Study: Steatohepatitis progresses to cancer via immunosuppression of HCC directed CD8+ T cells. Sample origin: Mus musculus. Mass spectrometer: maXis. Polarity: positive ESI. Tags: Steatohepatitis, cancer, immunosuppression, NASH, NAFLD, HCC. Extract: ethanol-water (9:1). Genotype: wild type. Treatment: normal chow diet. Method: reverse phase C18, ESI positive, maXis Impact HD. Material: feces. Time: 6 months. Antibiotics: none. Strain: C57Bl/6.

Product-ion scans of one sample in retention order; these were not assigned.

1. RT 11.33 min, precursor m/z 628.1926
223.0624 33
224.0640 23
225.0404 26
266.9992 15
281.0497 16
285.0036 18
297.0779 15
299.0608 50
355.0696 43
371.1013 100
372.0997 27
373.0938 16
445.1152 32
446.1122 16

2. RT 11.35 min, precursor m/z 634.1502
199.0362 5
225.0644 5
226.0368 7
301.0704 8
355.0676 8
356.0677 5
357.0659 7
358.0714 7
371.0946 8
372.0974 9
374.0987 11
448.1113 5
631.4822 6
634.1508 100

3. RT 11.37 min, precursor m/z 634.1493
210.0263 5
223.0616 18
224.0675 5
225.0427 5
288.0110 5
300.0609 7
301.0572 6
357.0631 5
358.0678 10
371.0917 5
373.0995 14
374.0947 9
447.1227 9
634.1542 100

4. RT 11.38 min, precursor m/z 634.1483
169.0557 8
223.0633 9
224.0632 13
264.2650 7
357.0673 12
365.3071 8
372.1001 16
373.0970 9
374.1021 24
446.1001 8
448.1180 17
631.4436 10
631.9797 7
634.1523 100

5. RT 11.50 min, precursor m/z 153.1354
96.0827 11
110.0755 18
110.0954 14
111.0497 11
153.1364 100

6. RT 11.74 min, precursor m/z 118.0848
76.9339 5
118.0859 100

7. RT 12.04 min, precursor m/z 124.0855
123.0508 2
123.0893 15
123.9627 2
124.0363 15
124.0856 100

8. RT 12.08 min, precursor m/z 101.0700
98.0073 13
101.0701 100

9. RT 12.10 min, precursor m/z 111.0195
78.9987 26
88.0059 100
89.0024 12
91.0067 13
92.9987 12
93.9594 10
97.0068 44
99.0089 14
100.0117 58
100.9305 14
101.0141 17
102.9944 10
106.0147 70
109.0155 43

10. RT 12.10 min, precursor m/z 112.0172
78.9996 14
79.9955 12
88.0046 48
89.0062 30
92.0045 8
93.0023 12
97.0100 100
98.0071 59
100.0154 85
106.0141 58
107.0111 52
109.0168 43
110.0145 24
110.0539 8

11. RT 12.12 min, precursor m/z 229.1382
141.9957 14
144.9626 5
163.9741 19
164.9616 13
170.1139 11
176.1453 9
184.8880 7
204.9914 9
229.1384 100

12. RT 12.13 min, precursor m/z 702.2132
223.0616 89
225.0401 47
285.0066 33
297.0825 44
299.0629 74
355.0672 88
356.0659 23
360.0285 24
371.0993 100
372.0983 39
373.1004 23
429.0914 40
445.1183 59
446.1241 25

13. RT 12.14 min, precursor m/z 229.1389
116.9716 14
117.9623 14
119.9661 14
131.0911 11
162.9112 13
172.0871 9
175.1459 8
184.8879 11
189.1225 16
203.0296 12
212.1540 9
229.1417 100

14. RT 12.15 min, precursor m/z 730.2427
80.9483 8
184.0704 37
339.2888 11
579.8606 12
677.7506 11
685.4348 10
686.6170 9
686.9637 12
694.0618 10
705.4681 14
706.4860 9
727.4811 80
727.9799 100
728.4806 57

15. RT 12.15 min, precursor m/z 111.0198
83.9951 10
84.9865 14
88.0043 79
88.0593 10
89.0013 28
97.0100 100
98.0034 15
98.8789 10
99.0251 13
100.0130 21
101.0134 15
106.0145 81
109.0159 22

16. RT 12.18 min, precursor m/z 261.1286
116.9584 65
138.1010 54
152.9815 67
162.9155 46
189.0848 52
194.0044 48
200.0857 46
201.1173 43
206.0948 59
218.1647 100
222.9721 43
233.8946 98
235.8907 43
237.9648 43

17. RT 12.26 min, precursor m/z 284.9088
80.9445 13
208.8625 17
210.8871 31
220.8668 16
222.8753 19
232.8684 20
239.8901 22
243.8428 13
243.8804 43
261.8964 100
262.8893 19
263.8895 46
279.9014 41
283.1523 24

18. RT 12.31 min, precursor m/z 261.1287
90.9751 29
131.0727 24
162.0937 19
171.8615 20
194.0124 32
199.1601 23
211.8796 21
215.8934 18
220.1277 24
236.8939 36
238.8846 34
243.8713 23
249.8700 26
261.1311 100

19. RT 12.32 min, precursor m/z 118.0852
116.9712 9
117.0636 4
117.1096 9
117.9591 12
118.0849 100

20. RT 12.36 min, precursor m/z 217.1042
80.9462 11
90.9754 15
122.0965 10
133.9313 20
135.9242 5
174.9479 12
176.0825 4
177.1275 7
177.9443 4
193.9511 5
201.1073 8
217.1026 100

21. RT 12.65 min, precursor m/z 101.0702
100.0760 6
100.1104 5
101.0441 4
101.0706 100
101.1025 2

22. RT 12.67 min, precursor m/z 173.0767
83.0596 10
104.9908 11
133.9115 11
133.9280 14
140.9524 6
158.0840 10
173.0770 100

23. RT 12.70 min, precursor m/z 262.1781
118.9637 9
123.0443 10
138.1030 11
164.1055 9
170.9950 12
175.0852 14
189.0944 10
194.0050 9
210.8846 7
220.8654 20
230.8945 7
238.0104 17
242.8769 7
262.1769 100

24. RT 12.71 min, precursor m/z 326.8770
158.9668 18
220.8645 15
238.8768 13
243.8797 36
245.8713 16
251.9068 13
261.8907 100
262.8513 13
263.8879 16
279.9022 28
281.8995 16
284.8752 11
284.9093 18
302.9229 24

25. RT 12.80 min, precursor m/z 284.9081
90.9681 14
115.9594 21
185.1082 12
192.8757 23
212.8771 18
216.9171 15
218.8701 13
238.8772 35
243.8805 12
261.8918 100
263.8907 17
279.9029 54
283.1595 12
283.2162 17

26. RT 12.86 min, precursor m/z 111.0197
88.0042 100
88.9967 26
91.0086 11
97.0089 60
98.9988 11
100.0099 23
101.0100 47
101.9709 4
106.0130 46
109.0184 23

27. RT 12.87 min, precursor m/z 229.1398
115.9621 6
130.0849 5
145.9529 20
182.8948 4
211.1198 4
229.1402 100

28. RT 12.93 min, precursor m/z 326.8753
90.9750 27
158.9599 14
162.9068 12
221.8862 12
233.8965 24
243.8789 30
244.8865 11
245.8752 14
251.9104 14
261.8925 100
263.8910 14
279.9002 23
281.8961 28
282.8950 11

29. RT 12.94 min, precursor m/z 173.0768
95.0590 14
111.0784 11
113.0334 12
134.9842 11
173.0760 100

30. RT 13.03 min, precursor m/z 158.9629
90.9763 100
117.9547 4

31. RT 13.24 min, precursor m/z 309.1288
82.9461 7
109.0992 9
113.0376 10
123.1123 14
140.9006 12
151.0836 9
171.0298 10
180.1821 8
192.9994 8
242.9184 10
253.1459 8
304.6884 10
307.1466 10
309.1255 100

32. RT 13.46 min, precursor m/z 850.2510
223.0624 29
225.0438 20
283.0377 14
285.0082 15
299.0641 31
355.0659 100
356.0708 27
357.0659 16
359.0289 19
371.0996 37
372.1013 23
445.1245 15
847.7270 14
850.2530 14

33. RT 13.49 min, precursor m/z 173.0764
104.9895 4
113.0653 14
130.0582 8
131.0418 7
151.9421 6
157.0751 8
173.0741 100

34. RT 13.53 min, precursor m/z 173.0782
100.1156 13
128.1434 8
130.0572 12
173.0768 100

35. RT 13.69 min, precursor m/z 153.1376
112.0881 5
153.1375 100

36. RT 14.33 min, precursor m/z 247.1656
80.9484 17
117.9809 9
124.0851 100
125.0817 13
135.0824 7
165.1103 10
178.8924 7
184.9770 13
186.8805 8
190.0133 10
205.1393 14
206.1414 18
233.0225 10

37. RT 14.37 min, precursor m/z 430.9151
80.9467 11
90.9757 17
138.9061 10
158.9673 20
167.9810 16
177.0845 13
226.9468 100
304.9802 12
362.9358 10
365.2761 20
398.8010 12
428.2938 10
429.3105 29
429.3482 9

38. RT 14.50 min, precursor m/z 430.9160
82.9451 6
90.9758 13
98.9145 6
147.0164 7
158.9618 45
161.0266 9
226.9503 100
228.9539 9
231.0180 6
288.1543 6
294.9458 17
428.3008 9
429.2834 14
429.3257 14

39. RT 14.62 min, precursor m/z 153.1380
122.0216 2
153.1380 100

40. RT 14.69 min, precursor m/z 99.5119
77.9999 18
79.0002 20
88.0036 83
89.0020 26
93.0033 13
97.0094 88
97.1362 18
98.0072 100

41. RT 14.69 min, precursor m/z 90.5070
77.9988 4
78.9988 2
87.0055 7
88.0043 100
89.0008 12

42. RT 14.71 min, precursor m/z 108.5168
78.0044 15
84.0028 15
86.0090 15
87.0042 100
95.0128 18
96.0085 41
97.0094 12
98.0133 93
98.9498 10
99.9368 11
100.0085 10
103.9581 10

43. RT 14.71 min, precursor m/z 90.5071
77.9977 3
78.9997 20
79.9966 3
84.0010 3
87.0042 70
88.0038 100
89.0027 7

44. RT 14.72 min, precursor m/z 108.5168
77.9993 26
86.0054 11
86.0800 4
87.0039 100
88.0031 7
89.0070 3
90.9514 5
96.0097 35
97.0083 12
98.0138 16
99.0133 6
99.9468 7
101.0040 3
106.0158 8

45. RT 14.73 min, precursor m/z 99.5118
77.9995 3
79.0005 14
82.9982 4
85.0414 4
87.0039 37
88.0036 37
89.0018 10
91.0076 3
96.0099 41
97.0089 100
98.0067 32

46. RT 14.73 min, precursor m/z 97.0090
78.0016 11
86.0033 13
87.0039 100
87.0520 10
90.9468 9
95.0309 13
97.0093 20

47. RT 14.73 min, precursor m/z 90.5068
77.9989 13
78.9994 7
82.9979 3
83.9956 3
87.0038 100
87.9801 2
88.0038 36
88.0239 5
89.0024 5

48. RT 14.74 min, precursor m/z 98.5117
77.0016 5
77.9992 19
78.9946 4
79.9968 4
84.9932 4
85.0923 5
86.0074 8
87.0035 100
88.0041 36
89.9367 4
91.0033 5
93.0014 5
96.0086 65
97.0088 81

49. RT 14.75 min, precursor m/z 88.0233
76.9989 10
77.9990 99
82.9955 24
86.0059 100
88.0245 12

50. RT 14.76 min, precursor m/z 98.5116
77.9982 8
79.0012 7
86.0035 5
86.9793 3
87.0044 100
87.0663 4
88.0042 12
89.0014 3
89.9146 4
90.0101 6
90.9497 5
95.0122 11
96.0097 73
97.0099 13

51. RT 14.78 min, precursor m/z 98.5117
77.9995 6
86.0070 6
87.0038 100
88.0044 13
89.0055 3
90.9459 8
95.0108 8
96.0082 69
96.0641 2
97.0091 18

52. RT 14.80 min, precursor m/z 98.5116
77.0009 3
77.9990 11
82.9978 2
86.0052 9
87.0040 100
88.0032 2
90.9463 7
95.0120 7
96.0092 63
97.0075 11

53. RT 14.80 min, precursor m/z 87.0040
75.0097 53
82.9780 38
84.0161 100

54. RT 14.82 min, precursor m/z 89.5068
77.9988 16
86.0070 5
87.0041 100

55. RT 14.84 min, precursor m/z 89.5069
77.9991 12
82.9964 2
86.0070 9
87.0040 100

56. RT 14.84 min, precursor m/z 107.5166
75.0104 22
77.0024 18
80.9354 17
84.9581 22
86.0058 100
87.0037 87
92.0088 20
93.0206 89
95.0119 76
96.0234 22
97.0090 24
99.0102 19
103.9552 27
105.0299 27

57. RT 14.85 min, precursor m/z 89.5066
77.9992 9
86.0064 9
87.0041 100

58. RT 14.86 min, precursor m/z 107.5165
77.0013 45
86.0067 100
86.9983 9
88.9525 19
93.0196 10
95.0118 38
95.0295 12
95.0622 11
96.0079 11
97.9530 14
99.9447 6

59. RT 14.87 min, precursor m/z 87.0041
77.0030 100
78.0005 16
82.0011 28
84.0157 35
84.0377 48
87.0036 57

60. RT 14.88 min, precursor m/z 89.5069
77.9993 11
82.9970 2
86.0068 7
87.0040 100

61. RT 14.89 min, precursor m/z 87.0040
77.0025 53
84.0171 100
87.0037 70

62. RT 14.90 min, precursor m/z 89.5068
77.9991 14
86.0054 5
87.0040 100
88.0025 2

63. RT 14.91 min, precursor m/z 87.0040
75.0109 47
77.0008 40
77.9578 39
77.9991 50
78.0976 44
81.9997 40
84.0152 53
87.0041 100

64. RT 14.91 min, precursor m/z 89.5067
77.9985 16
86.0066 9
87.0040 100

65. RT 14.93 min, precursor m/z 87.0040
74.9759 23
77.0029 47
77.9980 15
83.8728 21
84.0162 44
87.0046 100

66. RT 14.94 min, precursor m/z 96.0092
77.9996 17
82.9976 2
86.0070 7
87.0044 100
90.9476 18
96.0091 47

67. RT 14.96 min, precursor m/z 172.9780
84.9613 17
88.9509 29
90.9032 22
90.9471 79
111.9831 38
130.9655 22
131.9291 19
132.9587 100
149.9421 25
149.9572 29
150.9682 52
155.9735 81
159.9604 17
167.9729 26

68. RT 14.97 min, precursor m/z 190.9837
90.9482 23
121.9696 17
130.9605 20
132.9584 45
146.9726 25
148.9868 61
149.9611 19
150.9670 21
155.9700 16
159.9684 18
162.9844 14
164.9838 100
165.9866 17
173.9807 39

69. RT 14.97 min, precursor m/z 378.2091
110.9700 7
138.9832 11
266.8463 9
334.8412 8
335.1631 49
336.1770 11
337.1805 20
339.2146 11
353.1776 12
353.2048 11
354.1931 10
355.1925 100
356.1925 10
361.1707 7

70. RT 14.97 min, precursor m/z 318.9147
178.8905 22
190.8690 24
204.8874 17
238.9140 16
249.8876 41
265.9043 20
267.8948 100
268.8893 19
272.8565 28
274.8883 17
275.8857 18
277.8812 21
291.1194 17
295.8853 52

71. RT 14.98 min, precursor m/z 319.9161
141.9592 10
180.8916 10
187.8856 30
219.8731 13
222.8988 17
249.8843 17
255.8918 15
267.8997 18
272.9121 12
277.8778 34
290.9145 26
295.8890 100
296.9016 14
297.8870 18

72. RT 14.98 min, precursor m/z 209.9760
84.9596 100
121.9709 14
127.9799 13
131.9768 17
143.9940 23
147.9635 14
161.9544 14
164.9790 15
166.0376 17
168.9238 15
187.9973 19
189.9805 17
190.9311 15
190.9877 20

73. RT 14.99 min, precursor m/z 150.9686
83.9291 17
107.9488 12
110.9513 11
116.9249 23
126.9712 100
128.9527 17
130.0081 12
130.9648 25
137.9514 12
140.9496 95
141.9240 13
141.9448 18
146.9694 18
150.9724 12

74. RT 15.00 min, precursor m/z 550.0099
115.9572 17
133.9678 13
267.9965 5
454.9352 5
500.4081 5
517.9881 7
526.5007 10
526.9905 98
527.4947 44
528.0043 6
537.4949 10
538.4982 100
538.9980 38
539.4966 14

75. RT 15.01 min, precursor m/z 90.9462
77.9997 20
81.9393 2
87.0044 100
88.0073 6
90.9476 10

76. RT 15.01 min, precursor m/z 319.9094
162.8813 28
180.8886 47
198.8532 30
200.8772 24
249.8845 57
259.8744 28
267.8966 100
268.8934 26
272.8464 25
277.8784 41
290.9145 32
295.8968 74
296.8961 39
297.8930 25

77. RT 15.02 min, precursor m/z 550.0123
115.9591 13
116.9617 5
133.9696 13
151.9738 4
453.9524 6
454.9499 4
525.9904 6
526.4944 6
526.9916 100
527.4937 14
527.9930 7
537.5013 5
538.5016 56
538.9972 18

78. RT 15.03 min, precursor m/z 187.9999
84.9580 31
88.9528 30
100.9439 41
113.9633 28
118.9398 46
118.9679 30
119.9746 100
128.9532 54
129.9721 29
130.9630 41
146.9664 30
163.9392 50
164.9827 82
181.9494 43
